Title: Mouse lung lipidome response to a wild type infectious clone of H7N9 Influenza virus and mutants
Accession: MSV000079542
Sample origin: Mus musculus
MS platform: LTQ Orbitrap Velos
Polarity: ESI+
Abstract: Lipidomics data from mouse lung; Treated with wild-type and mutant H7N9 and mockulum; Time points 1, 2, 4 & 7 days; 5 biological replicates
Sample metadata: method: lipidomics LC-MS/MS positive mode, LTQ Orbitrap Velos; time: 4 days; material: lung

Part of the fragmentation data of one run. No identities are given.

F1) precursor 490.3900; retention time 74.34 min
123.0767/909
385.3604/677
390.7354/553
391.3735/4851
402.4006/599
409.3596/601
416.3092/526
427.4220/885
430.2204/1591
431.1520/526
434.3758/502
445.4997/5039
454.3841/990
455.3167/1830
471.6737/818
472.4998/10000
473.4126/3623
481.9790/500

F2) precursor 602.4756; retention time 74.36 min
156.1179/2350
265.2495/519
313.1676/823
414.3351/585
447.3299/592
503.2469/753
521.3089/719
539.3719/1346
542.4671/1089
544.3815/1543
545.3028/581
557.2739/1072
566.3812/874
567.5142/1746
583.9307/1070
584.5555/10000
585.5419/3781
593.7626/767

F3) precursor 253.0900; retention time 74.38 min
121.1438/264
123.1339/339
137.1069/228
147.1636/220
151.1307/403
165.1573/244
169.0230/989
175.1463/325
179.1930/202
193.0844/1260
195.0651/1752
197.1573/621
207.2529/598
211.0190/10000
217.1375/1295
225.1601/263
235.1648/5913
236.1493/367

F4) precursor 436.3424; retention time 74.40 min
100.1182/4636
306.2687/223
324.9456/333
373.3196/222
376.2857/360
377.3356/219
378.4619/280
391.2841/10000
401.3218/349
417.4070/538
418.3576/2467
419.3082/845

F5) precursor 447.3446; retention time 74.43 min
85.1103/1906
99.1143/1653
141.0682/7158
148.9406/648
167.0399/201
289.0889/10000
289.7833/252
307.1683/2998

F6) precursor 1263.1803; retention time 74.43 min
341.4162/359
365.3417/373
531.6886/359
545.6852/652
619.7313/368
681.6002/425
749.7612/345
885.9164/387
903.9421/344
941.9623/384
959.9810/436
1090.2192/620
1164.1440/445
1190.2954/440
1228.2109/352
1245.2494/462
1246.2207/10000
1247.2291/384

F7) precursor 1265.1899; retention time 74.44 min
341.7554/349
415.4504/275
509.4934/284
533.5454/420
552.7007/313
614.8328/297
628.7768/397
715.1840/358
802.7975/324
1023.6056/296
1056.0331/273
1092.1962/476
1109.2631/341
1152.3461/466
1166.3973/391
1247.4537/1588
1248.3687/10000
1249.6498/347

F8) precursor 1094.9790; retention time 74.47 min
481.4368/487
773.7837/1812
793.8555/636
912.1259/464
993.3129/576
1033.3026/738
1034.1204/1195
1035.0398/1585
1036.3188/495
1037.2020/621
1037.9985/891
1051.2904/688
1053.0215/657
1059.1318/623
1060.9943/705
1076.1954/2295
1077.2719/10000
1078.1761/2414

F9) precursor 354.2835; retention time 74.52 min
103.0670/10000
175.0825/7427
337.2996/2783

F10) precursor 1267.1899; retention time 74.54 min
614.7320/522
689.8340/587
840.9996/719
889.2734/594
1068.0743/547
1122.1201/540
1149.2700/516
1167.8247/841
1204.5063/528
1206.9843/1209
1207.6415/617
1222.4281/910
1230.8616/693
1237.4969/587
1244.2865/534
1248.6035/1439
1249.3373/4950
1250.3051/10000

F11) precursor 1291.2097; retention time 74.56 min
684.9448/549
855.6683/606
862.8169/699
873.5458/695
961.6117/747
1090.9264/616
1162.8813/989
1217.3904/1244
1229.5146/564
1231.4857/4928
1233.2936/1903
1236.2733/1111
1246.3660/1004
1248.8318/912
1255.2399/936
1272.3153/1534
1273.4655/10000
1274.4358/1110

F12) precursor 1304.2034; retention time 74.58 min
970.0321/572
1013.1128/486
1023.2002/611
1053.5200/475
1163.5625/605
1216.6060/832
1217.3640/530
1228.4640/595
1230.4331/628
1244.5432/496
1245.3694/1957
1261.5455/491
1263.1711/644
1269.3064/602
1286.5237/3732
1287.4587/10000
1288.5356/2627
1289.4098/517

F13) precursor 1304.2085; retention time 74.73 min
656.6938/777
880.1542/675
939.8809/553
975.9648/627
1065.9600/683
1188.2666/826
1190.4237/549
1217.3608/1329
1244.6199/950
1246.4840/1280
1247.6475/971
1258.5532/1563
1260.1879/700
1268.4431/1973
1272.3129/1544
1285.6091/1377
1286.4275/10000
1287.4739/2783

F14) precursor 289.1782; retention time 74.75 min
106.0213/4109
107.0726/1991
161.0897/717
163.0705/991
191.1530/1144
227.2337/895
228.2509/2527
228.9832/5903
229.9326/1582
231.1677/786
243.2325/756
244.1486/1013
245.2613/609
247.1320/948
253.1223/943
261.1619/636
271.1535/10000
272.1880/1582

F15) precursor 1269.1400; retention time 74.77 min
610.6993/2373
658.6337/1401
783.5599/1615
786.0743/1702
847.7012/1820
953.0544/2261
1013.9773/1628
1042.9221/1327
1151.1493/1693
1156.3583/1817
1209.2592/2540
1213.2438/3667
1221.5695/1954
1222.6696/2616
1223.4795/1979
1230.5648/2055
1233.6174/2905
1251.3181/10000

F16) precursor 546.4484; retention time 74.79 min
447.3717/10000
501.5351/206
511.3517/232
528.3480/1686
529.3868/2107

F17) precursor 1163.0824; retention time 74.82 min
861.8822/10000
889.9419/7993
890.7126/311
918.0486/533
1145.3522/358

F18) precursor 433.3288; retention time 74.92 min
99.0761/1504
127.0397/5850
141.0609/6958
148.9708/2035
208.9928/318
210.9121/377
275.0852/9966
287.9404/417
289.1220/10000
293.1481/3003
307.1782/2983
318.9066/494
320.9308/4141
322.9480/2612
375.2585/327
397.2885/297
415.3488/1847
416.3053/629

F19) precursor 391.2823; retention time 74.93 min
113.0676/2893
148.9626/9004
166.9650/1956
260.9831/1967
279.1099/10000
373.2539/932
374.1891/252

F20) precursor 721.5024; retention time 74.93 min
100.1120/1577
112.8969/434
152.0697/448
172.1567/408
184.0725/10000
185.0767/1016
192.0279/394
334.7001/376
545.8406/345
661.4380/701
681.2863/443

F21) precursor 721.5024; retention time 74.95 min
184.0347/1464
269.1845/831
479.3965/746
537.5396/880
575.5616/913
589.4553/1083
645.6366/671
647.5691/1014
658.6429/604
661.5653/4873
663.5397/1261
664.6404/1924
676.7720/635
685.6204/1035
686.7163/864
702.9598/3225
703.7410/10000
704.8497/2588

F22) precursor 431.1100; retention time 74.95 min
98.9838/10000
100.1117/234
208.9520/3083
210.9491/1454
316.9245/286
320.9177/479
343.0140/306
361.0252/603

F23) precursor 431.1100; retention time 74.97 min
125.0493/304
208.8895/1019
210.9503/634
237.0140/6704
237.7807/312
318.8893/5044
319.7759/497
320.8842/10000
321.9247/623
341.0553/326
342.0061/381
342.9791/1595
371.1750/727
386.2655/338
395.4048/279
412.4391/918
413.2775/2610
414.3001/452

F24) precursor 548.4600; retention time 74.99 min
137.1109/690
305.1943/1257
417.1764/1194
418.2665/1633
449.4033/5220
460.3883/653
474.3782/1089
475.4768/724
488.4275/1886
489.5160/967
490.5308/1891
493.5024/724
495.3817/709
512.5865/753
513.4586/1594
529.6667/1254
530.5256/10000
531.5235/5571

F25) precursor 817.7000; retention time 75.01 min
184.0308/10000
184.9932/2180
186.0725/418
615.6694/238
632.7374/378
676.7268/292
727.6763/361
757.6981/916
758.6829/286
759.6777/239
771.9883/223
781.5062/260
782.1615/243
785.7941/340
799.0878/1304
799.8510/5415
800.7587/1069
801.5234/231

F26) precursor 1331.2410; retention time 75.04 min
380.3550/286
517.4525/338
546.4852/319
613.6313/462
804.7773/273
884.9923/331
1023.0430/603
1091.2457/315
1158.1521/303
1159.1768/499
1165.4015/291
1233.2389/743
1272.6891/565
1289.3235/272
1313.6763/884
1314.4995/1240
1315.3142/10000
1316.4749/423

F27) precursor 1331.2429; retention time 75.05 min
339.3150/485
421.4661/372
477.5534/480
613.8393/334
831.8015/350
885.9789/460
954.2242/539
960.0231/406
1022.1742/352
1028.1279/349
1036.2672/468
1054.1716/533
1090.1315/354
1158.3612/727
1312.5883/468
1313.6691/1443
1314.3868/10000
1315.1204/602

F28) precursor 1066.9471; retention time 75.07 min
413.4116/490
521.6796/293
537.4457/1080
603.6019/1284
617.5670/394
657.8128/274
664.3995/252
669.6196/364
699.8884/250
793.7040/3643
924.1211/256
925.8888/308
954.0470/246
1007.2294/953
1011.1570/708
1024.3164/649
1048.9913/4468
1050.0978/10000

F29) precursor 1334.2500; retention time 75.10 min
396.3972/618
407.4272/406
436.6537/399
478.4999/531
681.7142/475
687.7028/486
821.0560/474
886.9941/409
890.9974/520
895.0273/608
1025.0044/392
1125.1647/824
1161.2919/1068
1298.4930/596
1304.2965/487
1315.5067/2104
1316.7518/5275
1317.5042/10000

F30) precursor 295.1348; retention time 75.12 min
123.0621/712
135.0880/327
137.1362/537
149.1494/872
157.0890/483
179.1567/490
207.1058/883
221.2336/521
231.2405/363
235.2039/1150
237.0826/5288
239.2999/428
249.2801/617
253.2457/682
259.2161/1288
267.3094/674
277.2383/10000
278.2013/843

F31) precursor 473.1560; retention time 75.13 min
100.1118/271
103.0750/467
116.9676/2041
134.9773/250
195.0350/10000
237.0817/4194
361.1537/285
417.2153/382

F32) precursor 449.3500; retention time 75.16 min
99.1102/2496
100.1305/1655
141.0665/9331
142.1055/7324
143.0927/1558
148.9987/828
289.1067/4299
290.1593/10000
291.1494/9956
307.2273/1142
308.1891/2915
309.2373/3887
389.1970/1218
391.4535/833
403.4276/932
431.3696/7505
432.2832/1238
433.1533/862

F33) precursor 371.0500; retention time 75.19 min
128.9745/1241
146.9858/1213
194.9763/2255
203.0356/356
241.0757/1331
258.3138/339
259.1307/3972
269.0261/345
294.9688/1082
310.2003/406
311.0230/1002
313.0620/415
328.3481/455
328.9716/10000
352.2636/1337
353.1364/3904
354.2390/663
355.0588/5664

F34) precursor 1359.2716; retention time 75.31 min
519.1229/845
601.4422/903
928.0236/847
1135.9846/1544
1204.1066/3279
1216.4305/1653
1219.9689/1898
1272.4850/1973
1286.4517/1155
1290.3274/1194
1298.6683/1062
1300.5344/4771
1302.1045/1320
1314.6569/1227
1318.5825/1731
1336.1580/1360
1342.3915/10000
1343.2878/3945

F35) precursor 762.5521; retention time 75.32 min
100.1119/7837
124.9992/531
184.0725/10000
185.0766/313
439.2015/402
495.2642/2253
551.3264/872

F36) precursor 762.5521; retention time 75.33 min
183.9962/2114
185.0654/202
577.6544/470
607.4061/836
663.4995/10000
664.4414/269
743.8046/403
744.7683/1146
745.7880/625

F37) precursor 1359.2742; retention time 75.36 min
501.2115/738
516.5875/1296
578.9359/1199
674.7119/716
771.0660/719
867.7245/658
882.0400/1034
1149.6721/1037
1172.1747/1371
1246.5160/853
1285.5942/785
1287.5073/1010
1297.0408/855
1299.6022/2747
1317.5071/790
1327.2816/781
1341.5978/10000
1350.5184/1889

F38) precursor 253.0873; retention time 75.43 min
111.0899/201
123.1362/413
141.0949/238
165.1602/265
168.9893/904
179.0988/325
193.0536/1443
195.0172/1804
195.9972/219
197.1183/688
207.1943/478
210.9935/10000
211.8230/491
217.1462/1384
225.1743/365
235.1557/6738
236.0960/284

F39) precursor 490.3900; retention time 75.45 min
391.2679/10000
402.3918/539
413.3257/646
416.4836/533
427.3454/1017
430.3062/1375
431.2213/865
432.3332/1652
433.3430/984
434.3506/613
444.4590/659
445.3939/3689
448.4289/548
454.4787/1359
455.3218/1467
471.5302/852
472.3970/9512
473.3305/4412

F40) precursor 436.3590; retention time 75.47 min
100.0733/6426
123.0621/208
306.2038/236
322.9305/298
324.1115/346
325.0566/338
337.2390/309
376.2259/303
378.3076/260
380.2755/206
391.2661/10000
391.8698/319
394.2433/236
401.3712/312
417.3879/354
418.3174/2111
419.3274/813

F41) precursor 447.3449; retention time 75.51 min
99.0852/1420
141.0586/6650
148.9569/432
289.0809/10000
307.1566/3496

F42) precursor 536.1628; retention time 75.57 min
100.1117/1342
147.0648/345
149.0442/6621
167.0546/1588
221.0833/1138
223.0625/811
225.0423/720
239.0940/651
281.0500/6997
283.0291/294
299.0606/10000
326.9634/782
341.0168/877
344.9750/3687
358.8430/299
359.0266/1418
415.0345/1608
417.8552/1061

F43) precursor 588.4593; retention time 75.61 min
142.0562/2354
255.1829/520
458.3112/637
462.3747/629
470.8485/509
489.3082/801
511.5076/508
526.5540/562
528.2652/1598
530.5103/869
543.5560/715
544.5661/539
546.0049/728
552.3812/904
553.4746/845
569.7427/995
570.4824/10000
571.4978/4458

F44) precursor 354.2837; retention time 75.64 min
103.0665/10000
175.0768/7065
337.2701/3018

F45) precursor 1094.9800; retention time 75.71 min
405.4108/646
413.4578/895
537.5563/2535
603.4619/767
766.7877/497
782.8982/584
793.6794/3292
821.7777/2866
927.9412/865
968.0349/524
1034.8491/2073
1036.1609/592
1051.0599/609
1059.4099/850
1060.1754/597
1076.3944/3125
1077.1744/7812
1078.1373/10000

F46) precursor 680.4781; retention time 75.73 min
545.4778/293
563.5222/302
567.4862/211
568.3397/271
604.5541/208
606.4998/584
608.5212/734
617.7922/423
619.5660/244
620.4593/478
622.4437/758
623.4525/702
624.3958/3796
635.5735/490
644.6923/737
645.5624/480
662.4915/10000
663.5804/2507

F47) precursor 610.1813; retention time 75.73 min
100.1118/792
149.0443/1759
167.0545/443
221.0834/2705
239.0938/1367
266.9979/338
281.0499/1506
283.2623/559
285.0085/2979
299.0606/2076
344.9748/637
355.0685/10000
400.9835/1126
415.0348/944
418.9941/696
489.0523/224

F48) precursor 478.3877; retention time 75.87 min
379.3326/278
415.2861/224
418.3456/343
433.2722/10000
442.3438/287
443.3133/235
460.3065/2136
461.2702/860

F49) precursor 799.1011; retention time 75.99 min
100.1121/1658
141.1448/491
146.9793/660
151.1452/564
181.1745/491
184.0722/10000
185.0759/833
197.0779/717
266.1167/626
297.7820/515
314.9217/1284
427.0658/870
428.0624/1364
429.0641/4238
639.2964/667
682.0395/539
739.5551/1108
776.5771/534

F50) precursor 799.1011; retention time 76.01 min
184.1230/2475
429.1710/2540
525.5015/1505
605.2069/1184
627.7789/1039
635.6768/1028
657.6361/1286
687.1289/904
738.7748/2426
739.6102/6341
740.7445/2605
741.7371/1218
743.6505/1076
755.7739/1249
756.7234/945
780.7574/8192
781.8135/10000
782.7446/2135

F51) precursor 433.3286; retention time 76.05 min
99.0989/1544
127.0947/5269
141.0673/6660
148.9761/2046
167.0727/203
209.0492/405
210.9643/417
275.1020/10000
289.0879/9155
293.1754/3140
307.1760/2380
318.9374/419
320.9234/4153
322.9365/2808
373.3196/255
414.7027/534
415.3885/2085
416.2695/580

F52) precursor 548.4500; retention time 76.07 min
305.1038/1677
306.1513/1016
418.2964/986
448.3760/1654
449.3717/5806
475.4037/1554
485.3811/779
488.4450/1335
490.3505/1869
493.3639/880
503.3947/1032
506.5293/710
512.6855/1234
513.4920/927
529.6024/1149
530.4592/10000
531.3961/4370
539.7620/725

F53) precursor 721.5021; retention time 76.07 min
100.1118/1204
102.1134/374
184.0723/10000
185.0769/1188
253.9696/343
260.9740/329
302.8631/361
344.9739/396
372.8466/362
408.3174/340
416.8281/371
426.7153/420
528.0555/407
634.5598/334
661.8130/403
671.5891/379

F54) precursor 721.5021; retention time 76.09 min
184.0410/2925
437.2983/958
578.8872/993
591.2404/2325
597.5837/839
623.6152/1129
633.4429/1205
636.5590/859
661.5789/5410
663.6819/1282
664.6039/854
665.5269/1181
676.7972/1444
679.4956/771
685.8331/1508
703.0093/3228
703.6637/10000
704.5037/1656

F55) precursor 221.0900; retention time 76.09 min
90.9521/197
102.9521/307
104.9677/897
116.9677/592
118.9833/7607
132.9988/479
136.9939/179
161.0300/4907
179.0405/1849
221.0869/10000

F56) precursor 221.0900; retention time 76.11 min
109.0674/783
121.0945/383
123.0514/1036
125.1437/566
137.1821/587
139.0624/538
149.1902/415
159.1315/396
161.0353/3240
162.0467/509
163.0725/1252
165.0245/734
175.1987/2539
179.1591/1608
185.1018/794
193.2059/1191
203.1140/10000
204.2031/506

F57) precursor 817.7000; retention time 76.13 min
184.0037/10000
184.9264/1693
186.0356/809
563.3549/205
631.5978/418
632.6398/556
643.5525/231
676.7483/290
741.1937/216
744.7102/212
757.6539/817
758.6063/298
759.7334/511
781.8147/403
782.9110/233
799.0732/1092
799.7745/5200
800.8632/1124

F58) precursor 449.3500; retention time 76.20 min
85.1203/2693
99.1143/2299
141.0796/7305
142.0958/6602
143.1329/1659
289.0607/3699
290.1407/10000
291.1270/9419
307.2070/749
308.1884/3374
309.1802/3638
361.3471/664
389.3781/875
391.3813/825
413.4142/629
431.3602/6938
432.2964/1101
433.1797/549

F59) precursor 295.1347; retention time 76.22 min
123.1382/500
137.1447/537
141.0306/401
169.1198/518
179.1368/656
183.1048/538
207.1198/804
221.2347/787
235.1131/1493
237.1390/8164
238.2286/417
249.2011/666
253.1197/863
259.2733/1610
267.2528/703
276.2390/349
277.2079/10000
278.0568/1135

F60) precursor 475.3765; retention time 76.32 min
85.0551/764
141.0452/1183
155.1433/861
237.0661/819
238.0817/896
239.0787/931
289.1899/1628
303.2263/1460
307.1427/1772
317.1895/1298
321.2525/1156
335.1883/1104
363.2340/1199
417.3294/1124
419.2094/10000
439.4106/933
457.4123/5825
458.3456/1320
